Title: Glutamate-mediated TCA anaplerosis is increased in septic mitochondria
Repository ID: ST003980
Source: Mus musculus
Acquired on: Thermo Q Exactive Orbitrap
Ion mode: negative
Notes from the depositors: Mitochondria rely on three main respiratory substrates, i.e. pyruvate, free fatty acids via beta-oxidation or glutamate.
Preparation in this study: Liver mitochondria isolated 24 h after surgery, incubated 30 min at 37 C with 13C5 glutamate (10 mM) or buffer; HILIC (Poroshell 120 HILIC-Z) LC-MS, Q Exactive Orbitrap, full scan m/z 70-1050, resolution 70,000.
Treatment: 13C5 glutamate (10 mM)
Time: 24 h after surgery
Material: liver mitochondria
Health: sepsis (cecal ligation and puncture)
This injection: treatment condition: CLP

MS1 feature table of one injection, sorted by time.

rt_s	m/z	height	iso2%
1777	358.207	5.1e5	-
1777	369.277	1.0e6	-
1778	267.197	2.8e6	-
1778	401.340	1.1e6	-
1778	277.182	2.9e5	-
1778	317.213	2.9e5	-
1778	268.193	2.2e5	-
1779	299.224	4.6e5	14
1780	185.155	2.2e6	-
1780	291.197	8.9e5	-
1781	266.213	3.9e6	-
1781	458.406	4.8e5	-
1782	494.296	2.8e5	-
1783	457.402	1.6e6	-
1783	265.229	2.1e5	-
1784	266.213	4.2e6	1
1785	554.348	2.6e6	-
1785	311.169	3.9e6	-
1785	359.256	7.9e5	-
1785	417.277	2.2e5	-
1785	348.240	2.1e5	-
1786	299.235	4.6e5	-
1787	353.282	2.2e5	-
1787	243.197	3.0e6	-
1787	271.229	2.8e6	-
1788	310.178	3.9e5	-
1788	429.371	2.2e5	-
1789	221.155	1.8e6	-
1789	414.303	6.1e5	-
1789	483.313	2.0e5	-
1789	459.328	1.9e5	-
1789	334.207	4.3e5	-
1789	389.282	2.5e5	-
1790	617.274	3.8e5	-
1790	196.135	2.6e5	-
1791	319.229	4.1e5	-
1791	349.166	2.5e5	-
1791	365.282	2.3e5	-
1791	416.327	3.8e5	-
1791	508.414	1.9e5	-
